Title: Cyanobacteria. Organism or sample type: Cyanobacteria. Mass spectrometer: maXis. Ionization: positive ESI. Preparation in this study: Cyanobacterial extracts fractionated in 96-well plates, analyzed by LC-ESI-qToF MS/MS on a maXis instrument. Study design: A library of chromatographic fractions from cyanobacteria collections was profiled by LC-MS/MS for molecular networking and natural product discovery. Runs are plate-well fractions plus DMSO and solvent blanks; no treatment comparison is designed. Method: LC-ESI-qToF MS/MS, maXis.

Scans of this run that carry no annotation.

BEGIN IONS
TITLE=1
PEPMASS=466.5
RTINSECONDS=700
466.8 999
227.1 191
466.5 118
242.4 100
177.8 68
466.6 68
399.2 60
464.2 60
228.4 57
228.1 56
231.0 56
265.2 56
431.2 56
353.4 54
214.4 53
425.7 53
466.4 53
146.1 50
159.0 50
266.1 50
314.5 50
433.3 50
466.7 50
235.3 49
269.8 49
329.3 49
464.8 36
END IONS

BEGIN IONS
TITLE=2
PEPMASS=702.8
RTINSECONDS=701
431.0 999
227.0 655
363.0 446
567.0 337
499.0 292
159.0 278
699.2 184
432.0 151
703.0 87
699.7 76
635.0 74
700.2 64
228.0 61
364.0 59
295.0 58
700.6 58
500.0 55
699.8 54
237.8 52
466.3 50
434.0 48
665.1 48
568.0 47
244.8 46
203.3 42
305.2 42
386.1 41
494.7 41
END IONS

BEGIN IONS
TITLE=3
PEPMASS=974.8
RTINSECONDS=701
227.0 999
363.0 425
567.0 265
431.0 247
839.0 221
907.0 181
703.0 162
295.0 147
494.7 138
159.0 123
771.0 122
473.0 101
635.0 95
260.0 88
266.0 88
873.1 82
312.0 77
89.2 74
584.9 74
228.0 71
499.8 70
81.4 68
432.0 67
438.3 65
522.7 65
493.2 64
381.3 62
499.0 62
END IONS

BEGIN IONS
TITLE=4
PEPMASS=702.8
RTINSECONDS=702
431.0 999
227.0 529
567.0 250
363.0 215
159.0 207
499.0 162
699.7 94
433.0 81
635.0 68
432.0 65
295.0 57
699.2 56
500.0 53
670.1 45
228.0 44
END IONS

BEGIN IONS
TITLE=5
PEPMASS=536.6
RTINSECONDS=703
536.7 999
227.0 145
494.7 121
256.3 114
533.5 101
284.4 99
492.7 90
451.6 89
240.3 87
306.4 87
274.0 84
534.5 84
180.2 80
431.0 80
536.6 80
536.4 78
280.4 77
263.2 75
503.0 75
110.1 73
337.0 73
159.0 72
227.8 72
254.2 72
397.9 72
487.3 72
392.5 68
520.7 68
END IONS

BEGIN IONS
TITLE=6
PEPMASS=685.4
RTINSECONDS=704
685.6 999
685.5 32
665.6 22
371.3 16
567.0 16
414.0 16
665.2 15
495.4 15
497.4 15
641.8 14
411.4 14
487.6 14
355.0 13
558.7 13
237.3 13
243.2 12
259.0 12
496.4 12
201.0 12
349.1 12
529.0 12
579.3 12
681.4 12
281.9 12
360.9 12
528.9 12
492.6 11
586.7 11
END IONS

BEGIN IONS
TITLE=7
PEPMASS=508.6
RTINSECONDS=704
508.7 999
506.7 105
466.6 99
467.6 68
284.4 64
159.0 44
493.7 41
367.6 39
257.4 38
271.4 37
505.6 37
227.0 35
254.4 35
435.3 35
285.4 35
253.2 34
275.2 34
371.2 34
380.0 33
451.9 33
78.9 32
217.0 31
314.7 31
505.3 31
235.0 31
505.6 31
305.0 29
465.3 29
END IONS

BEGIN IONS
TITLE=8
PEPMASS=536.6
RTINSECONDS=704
536.7 999
494.6 134
284.4 130
227.0 116
534.7 103
532.7 77
285.4 76
235.2 74
431.0 72
494.7 72
270.4 71
371.3 71
534.0 71
443.6 69
264.1 68
272.0 68
305.0 68
492.7 68
534.4 68
254.3 66
327.9 66
354.5 66
434.8 66
466.3 66
503.0 66
533.7 66
454.9 64
507.4 64
END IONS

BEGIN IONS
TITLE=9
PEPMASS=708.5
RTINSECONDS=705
663.6 999
708.7 770
495.4 746
496.4 470
552.5 452
551.5 420
439.3 371
664.6 306
227.0 264
665.6 197
494.7 180
371.2 178
440.3 144
365.0 142
607.5 124
245.1 112
383.2 109
268.2 105
311.4 101
608.5 101
431.0 99
705.6 99
219.3 97
502.0 94
283.8 92
551.3 90
708.3 90
506.9 88
END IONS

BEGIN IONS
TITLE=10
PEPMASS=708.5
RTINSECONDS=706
495.3 999
708.6 964
663.6 854
664.6 651
551.4 521
496.3 345
607.5 264
439.3 241
665.6 204
552.4 202
440.3 126
608.5 124
497.3 122
494.6 90
227.0 77
384.2 64
495.3 53
111.6 50
245.7 50
706.1 49
431.0 48
705.6 47
481.2 46
705.2 46
705.3 46
513.2 45
447.4 44
420.0 43
END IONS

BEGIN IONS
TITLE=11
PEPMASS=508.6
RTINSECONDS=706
508.7 999
506.6 170
371.2 121
505.6 112
466.6 82
256.3 79
506.6 77
439.2 71
235.2 61
367.1 56
268.3 54
284.3 53
296.4 53
223.1 51
508.7 51
227.0 50
271.0 50
272.8 50
370.4 49
508.3 48
270.4 46
200.1 45
504.9 45
508.8 44
136.1 43
362.8 43
505.5 43
508.4 43
END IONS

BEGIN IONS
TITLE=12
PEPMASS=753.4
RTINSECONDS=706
685.5 999
686.5 548
709.5 357
710.5 320
711.5 194
753.5 194
687.5 152
712.5 141
159.0 113
227.0 110
713.5 99
751.6 76
709.6 72
320.9 69
423.3 69
750.6 67
431.0 66
94.1 65
696.4 65
685.1 61
469.4 59
479.2 59
723.5 59
107.0 58
465.2 55
749.6 55
383.2 53
480.8 53
END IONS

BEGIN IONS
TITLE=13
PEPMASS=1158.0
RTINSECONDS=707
494.6 999
495.6 529
227.0 138
499.0 135
496.6 77
1158.2 73
363.0 60
END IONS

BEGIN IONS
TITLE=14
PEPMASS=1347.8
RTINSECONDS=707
685.5 999
686.5 567
687.5 126
1348.1 98
227.0 49
703.0 48
635.0 45
END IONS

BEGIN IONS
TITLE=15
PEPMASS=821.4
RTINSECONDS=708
685.5 999
686.5 606
687.5 267
227.0 181
821.7 173
161.1 149
157.1 123
158.2 100
164.2 98
686.3 98
135.1 96
405.0 90
431.0 90
682.7 86
176.0 83
688.5 83
135.1 80
279.0 78
754.0 78
689.4 76
819.5 75
159.0 73
402.0 73
146.0 70
682.9 70
162.2 68
163.1 68
703.6 68
END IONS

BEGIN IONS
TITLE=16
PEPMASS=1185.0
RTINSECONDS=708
522.7 999
523.7 197
227.0 194
1185.2 139
524.7 111
520.7 96
431.0 87
523.7 75
254.2 73
525.7 67
685.5 67
1073.9 63
504.9 59
652.0 59
775.1 59
864.6 59
380.2 58
62.4 57
521.7 57
1092.9 57
145.1 55
369.2 55
284.3 54
524.6 54
856.1 54
185.4 53
720.0 53
965.9 53
END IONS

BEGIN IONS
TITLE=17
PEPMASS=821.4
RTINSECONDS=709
685.4 999
686.4 238
161.1 158
687.4 135
159.0 104
226.9 96
488.3 91
821.6 78
164.1 69
216.9 57
156.1 53
496.3 50
362.9 50
363.9 50
685.7 49
579.0 47
491.9 46
589.4 45
146.1 44
112.3 43
430.9 43
514.9 43
162.1 41
163.1 41
227.9 41
401.9 41
END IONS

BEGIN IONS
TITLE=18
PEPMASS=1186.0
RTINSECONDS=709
522.6 999
523.6 459
524.8 102
524.6 99
226.9 96
676.9 91
430.9 89
362.9 79
522.5 69
866.8 66
1166.1 62
685.4 61
1186.0 61
437.1 60
687.4 60
229.0 58
517.0 58
566.9 58
850.8 58
141.1 56
273.5 56
824.8 55
829.8 55
388.8 54
1047.7 54
1185.8 54
695.9 51
306.9 50
END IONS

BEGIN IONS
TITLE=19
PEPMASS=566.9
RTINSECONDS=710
362.9 999
227.0 908
430.9 470
159.0 233
294.9 228
363.9 103
466.5 88
221.1 76
564.6 73
228.0 72
498.9 63
566.6 63
255.3 60
432.9 55
282.1 51
359.9 50
431.9 50
360.9 48
74.4 47
101.1 46
256.3 45
464.5 45
151.7 44
124.1 43
455.8 43
126.8 42
226.4 42
364.9 42
END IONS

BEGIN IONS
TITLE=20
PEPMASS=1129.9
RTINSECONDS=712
466.5 999
467.5 458
227.0 234
468.5 143
687.4 89
362.9 85
465.5 82
462.9 74
287.5 72
430.9 70
566.9 68
431.9 64
549.1 64
452.1 62
467.6 62
940.8 62
242.9 61
338.4 61
468.5 61
872.9 61
991.8 61
498.9 59
1125.0 59
455.9 58
1130.3 57
159.0 55
218.0 55
493.0 55
END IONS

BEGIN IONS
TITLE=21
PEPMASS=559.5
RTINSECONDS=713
559.5 999
227.0 115
559.4 104
352.9 89
353.8 89
362.9 72
557.4 71
278.3 69
357.2 69
432.9 69
178.0 65
191.8 61
396.3 58
489.0 58
526.8 58
397.8 56
557.5 56
478.5 53
514.4 53
159.0 52
369.2 52
380.0 52
501.2 52
162.9 50
354.9 50
140.1 48
305.2 48
556.8 48
END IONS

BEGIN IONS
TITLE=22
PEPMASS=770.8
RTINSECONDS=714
227.0 999
498.9 663
430.9 643
566.9 428
634.9 379
159.0 206
362.9 199
108.1 195
431.9 113
252.9 87
228.0 85
663.4 81
83.8 76
768.0 71
770.6 70
770.8 68
294.9 67
499.9 67
567.9 64
725.4 62
94.6 60
387.7 60
702.7 60
276.5 59
567.8 57
685.4 57
110.8 56
232.7 56
END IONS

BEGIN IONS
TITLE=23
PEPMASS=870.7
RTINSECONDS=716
227.0 999
634.9 342
430.9 321
362.9 199
566.9 197
159.0 183
498.9 173
770.9 149
524.8 132
626.1 114
522.6 112
609.8 112
867.6 112
353.1 104
867.5 104
510.6 102
711.1 100
218.9 98
235.1 98
153.1 96
345.4 96
211.1 92
804.8 92
253.9 90
404.9 90
508.6 90
862.7 90
868.2 90
END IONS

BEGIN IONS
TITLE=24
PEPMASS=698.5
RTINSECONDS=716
227.0 999
430.9 477
698.5 373
362.9 300
159.0 177
498.9 177
566.9 172
634.9 140
543.4 81
217.1 80
294.9 80
527.0 78
196.5 77
482.3 77
696.9 77
263.1 75
440.2 75
696.7 72
698.6 72
235.1 71
383.9 69
415.1 69
679.4 69
548.8 68
632.6 68
490.8 66
295.1 65
107.1 63
END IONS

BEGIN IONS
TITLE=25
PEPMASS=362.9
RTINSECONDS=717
227.0 999
159.0 786
361.2 97
363.2 79
228.0 61
363.2 61
177.1 45
363.3 45
139.3 44
329.1 43
87.8 42
91.0 41
END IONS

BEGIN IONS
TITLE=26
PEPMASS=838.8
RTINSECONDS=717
226.9 999
566.9 333
362.9 248
430.9 233
159.0 195
498.9 190
634.9 166
702.9 163
294.9 128
431.9 109
838.7 101
770.8 88
456.8 82
228.0 81
838.8 69
424.7 58
635.0 58
636.9 56
150.4 55
227.0 55
283.3 54
74.2 52
487.6 52
835.6 52
561.5 51
359.0 49
321.2 48
369.2 48
END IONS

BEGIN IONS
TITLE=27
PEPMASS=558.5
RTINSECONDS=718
558.6 999
216.9 225
227.0 123
352.9 109
364.0 109
524.4 105
423.9 102
159.0 100
420.9 100
554.3 98
546.4 92
555.3 92
556.2 90
308.9 86
556.4 86
377.1 84
276.9 82
508.4 82
521.8 82
362.9 80
390.9 78
364.9 76
520.5 76
200.0 72
518.2 72
526.5 72
540.5 70
542.4 70
END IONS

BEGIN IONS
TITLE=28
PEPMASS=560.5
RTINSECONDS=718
558.6 999
560.5 596
560.4 197
558.4 138
516.5 132
558.6 111
560.6 107
559.0 105
557.6 103
502.9 99
449.8 97
444.8 95
493.1 95
360.9 90
466.5 88
557.4 88
500.4 86
519.6 86
526.3 84
545.0 84
145.2 80
283.2 80
289.9 80
387.2 78
516.5 78
560.4 78
301.1 74
524.0 74
END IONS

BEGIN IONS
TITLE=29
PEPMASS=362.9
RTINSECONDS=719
227.0 999
159.0 508
361.2 77
361.1 66
363.2 60
361.2 41
END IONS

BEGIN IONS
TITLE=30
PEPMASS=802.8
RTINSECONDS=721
227.0 999
159.0 489
430.9 304
498.9 282
362.9 206
146.1 201
566.9 113
294.9 104
430.8 91
702.9 91
170.0 89
242.9 89
64.5 86
601.2 84
176.5 83
568.9 81
745.6 81
266.0 79
675.4 76
800.6 74
431.9 73
399.2 71
499.9 71
136.1 70
228.0 70
280.2 68
658.6 68
556.8 65
END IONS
